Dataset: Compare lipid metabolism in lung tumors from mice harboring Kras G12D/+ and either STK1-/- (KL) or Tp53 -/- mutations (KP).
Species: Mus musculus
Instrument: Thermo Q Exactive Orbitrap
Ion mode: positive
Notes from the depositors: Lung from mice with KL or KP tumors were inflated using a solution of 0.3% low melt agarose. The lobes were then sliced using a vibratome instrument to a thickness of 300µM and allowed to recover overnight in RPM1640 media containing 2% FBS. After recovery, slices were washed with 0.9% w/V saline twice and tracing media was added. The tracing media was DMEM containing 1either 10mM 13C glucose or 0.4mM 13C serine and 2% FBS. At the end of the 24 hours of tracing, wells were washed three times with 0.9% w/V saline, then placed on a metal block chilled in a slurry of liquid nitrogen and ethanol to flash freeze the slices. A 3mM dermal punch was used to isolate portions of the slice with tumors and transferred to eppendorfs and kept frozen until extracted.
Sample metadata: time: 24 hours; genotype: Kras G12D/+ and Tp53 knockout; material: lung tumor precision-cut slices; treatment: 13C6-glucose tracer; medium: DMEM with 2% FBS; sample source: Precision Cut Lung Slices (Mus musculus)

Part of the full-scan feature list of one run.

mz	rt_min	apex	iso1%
700.587	11.95	2.5e6	64
727.560	11.95	1.9e6	-
1464.046	11.95	1.6e6	86
1448.068	11.95	1.4e6	-
1436.052	11.95	1.4e6	-
578.514	11.95	1.3e6	-
726.557	11.95	1.2e6	-
1582.201	11.95	1.2e6	-
818.622	11.95	1.2e6	-
800.580	11.95	9.7e5	-
1548.101	11.96	4.8e6	-
1505.137	11.96	3.8e6	-
774.543	11.96	2.3e6	68
1531.057	11.96	1.3e6	-
722.543	11.96	9.5e5	-
793.592	11.97	1.0e7	25
1551.113	11.97	5.4e6	82
1619.174	11.97	5.1e6	90
946.778	11.97	3.8e6	-
1616.164	11.97	3.0e6	133
875.772	11.97	2.3e6	-
698.512	11.97	2.3e6	-
821.629	11.97	2.2e6	49
726.534	11.97	1.4e6	-
650.512	11.97	1.2e6	-
789.547	11.97	1.1e6	-
885.610	11.97	1.1e6	-
833.639	11.97	1.1e6	-
755.600	11.97	1.1e6	-
825.643	11.97	9.6e5	-
1527.109	11.97	7.3e6	77
1476.137	11.97	2.7e6	-
923.781	11.97	2.1e6	54
975.821	11.97	1.8e6	-
1489.101	11.97	1.6e6	-
1204.778	11.97	1.6e6	-
778.574	11.97	1.5e6	-
908.798	11.97	1.2e6	-
1538.187	11.97	1.2e6	-
819.623	11.97	1.2e6	70
866.591	11.97	1.0e6	84
718.565	11.98	7.1e6	-
1557.156	11.98	3.6e6	64
1506.052	11.98	2.4e6	101
1187.751	11.98	2.3e6	49
805.578	11.98	1.7e6	-
1490.058	11.98	1.2e6	-
859.653	11.99	8.0e6	57
816.495	11.99	2.8e6	-
712.528	11.99	2.7e6	52
1485.060	11.99	2.6e6	-
1574.116	11.99	2.2e6	92
830.568	11.99	2.0e6	43
944.770	12.00	1.2e7	68
1533.157	12.00	5.9e6	85
874.768	12.00	5.8e6	-
1553.125	12.00	5.6e6	84
906.791	12.00	5.1e6	68
1530.145	12.00	4.2e6	100
812.545	12.00	3.8e6	-
1533.073	12.00	3.6e6	48
1477.138	12.00	3.2e6	69
1577.125	12.00	2.8e6	93
756.604	12.00	1.8e6	-
950.791	12.00	1.3e6	-
754.597	12.00	1.2e6	-
868.642	12.00	1.1e6	-
750.545	12.01	9.3e6	45
719.606	12.01	5.5e6	54
950.818	12.01	3.8e6	-
1508.067	12.01	3.6e6	126
1474.124	12.01	3.5e6	111
1529.122	12.01	3.2e6	-
804.575	12.01	2.7e6	-
625.519	12.01	2.5e6	55
753.608	12.01	2.5e6	-
1532.067	12.01	2.3e6	-
1265.846	12.01	2.2e6	82
1777.036	12.01	2.2e6	113
774.564	12.01	1.3e6	-
870.755	12.02	8.6e6	-
512.198	12.02	7.8e6	20
862.786	12.02	5.2e6	57
861.611	12.02	4.7e6	61
889.022	12.02	4.6e6	87
815.992	12.02	3.6e6	59
974.819	12.02	3.1e6	-
1486.069	12.02	2.2e6	70
800.599	12.02	2.2e6	-
522.597	12.02	2.1e6	-
829.000	12.02	1.9e6	145
1630.979	12.02	1.8e6	86
825.774	12.02	1.0e6	-
700.528	12.02	1.0e6	-
796.585	12.03	9.6e6	50
858.601	12.03	6.4e6	57
704.523	12.03	4.4e6	41
849.764	12.03	4.3e6	42
902.030	12.03	3.5e6	99
780.590	12.03	2.8e6	56
601.520	12.03	2.7e6	39
1462.122	12.03	2.6e6	101
846.754	12.03	2.3e6	73
1506.170	12.03	2.2e6	-
956.808	12.03	1.6e6	64
1291.863	12.03	1.4e6	82
840.616	12.03	1.2e6	-
1440.043	12.03	1.2e6	-
951.820	12.03	3.0e6	47
736.530	12.03	2.4e6	-
1432.113	12.03	2.4e6	79
657.235	12.03	2.3e6	-
800.638	12.03	2.0e6	-
818.605	12.03	1.5e6	-
920.770	12.03	1.4e6	87
842.590	12.03	1.3e6	-
1194.819	12.03	9.8e5	106
820.585	12.04	7.1e6	55
1575.151	12.04	3.1e6	-
795.622	12.04	2.9e6	-
1434.126	12.04	2.7e6	107
1577.163	12.04	2.6e6	71
774.593	12.04	2.6e6	-
823.595	12.04	2.6e6	-
754.538	12.04	2.0e6	-
824.770	12.04	1.2e6	-
801.602	12.04	1.0e6	-
803.649	12.04	9.9e5	-
1506.130	12.05	3.3e6	-
791.608	12.05	2.9e6	75
798.632	12.05	2.6e6	-
796.625	12.05	2.6e6	-
801.643	12.05	2.3e6	-
1483.141	12.05	2.2e6	99
816.553	12.05	1.3e6	-
1580.139	12.05	1.2e6	-
1335.853	12.05	1.1e6	119
1476.100	12.06	7.1e6	104
799.636	12.06	3.6e6	-
1504.113	12.06	1.8e6	-
750.601	12.06	1.7e6	-
807.638	12.06	1.6e6	-
756.551	12.07	9.0e6	51
1465.171	12.07	7.7e6	70
1466.116	12.07	4.8e6	125
1533.201	12.07	9.6e5	-
1492.132	12.08	9.3e6	-
1408.075	12.08	4.0e6	88
754.636	12.09	1.1e7	-
763.666	12.09	1.1e7	37
756.643	12.09	9.9e6	-
1488.200	12.10	1.0e7	71
1494.219	12.10	7.0e6	121
1410.086	12.10	1.9e6	81
762.663	12.12	7.6e6	-
1512.173	12.12	2.5e6	-
744.332	12.12	1.2e6	-
1514.184	12.12	1.1e6	111
799.595	12.13	5.0e6	-
769.584	12.13	4.2e6	-
1532.142	12.13	3.1e6	-
1515.103	12.13	2.2e6	-
778.537	12.13	1.8e6	-
1429.095	12.13	1.6e6	98
1534.157	12.14	3.4e6	-
1496.049	12.14	3.0e6	105
1426.086	12.14	2.7e6	-
676.529	12.14	2.5e6	65
798.591	12.14	2.3e6	-
1509.156	12.15	4.4e6	100
770.553	12.15	1.2e6	-
775.595	12.16	1.1e7	38
1438.123	12.16	3.2e6	56
1514.096	12.16	2.3e6	-
948.784	12.16	2.2e6	-
704.578	12.16	1.5e6	-
944.771	12.16	1.2e6	-
1526.149	12.17	9.7e6	102
704.559	12.17	9.1e6	41
695.532	12.17	4.7e6	30
1516.110	12.17	2.6e6	-
793.558	12.17	2.2e6	-
1551.153	12.17	1.9e6	-
1558.159	12.17	1.4e6	-
816.590	12.17	8.6e6	56
754.538	12.17	7.5e6	47
1490.095	12.17	7.1e6	89
861.669	12.17	4.4e6	69
1535.162	12.17	3.0e6	104
583.509	12.18	5.8e6	-
746.510	12.18	4.4e6	37
1434.090	12.18	2.7e6	96
1416.044	12.18	2.1e6	68
706.514	12.18	1.2e6	-
706.575	12.19	9.4e6	41
753.553	12.19	7.5e6	33
730.538	12.19	3.5e6	42
786.582	12.19	3.1e6	-
1559.164	12.19	1.1e6	118
1478.071	12.19	1.1e6	-
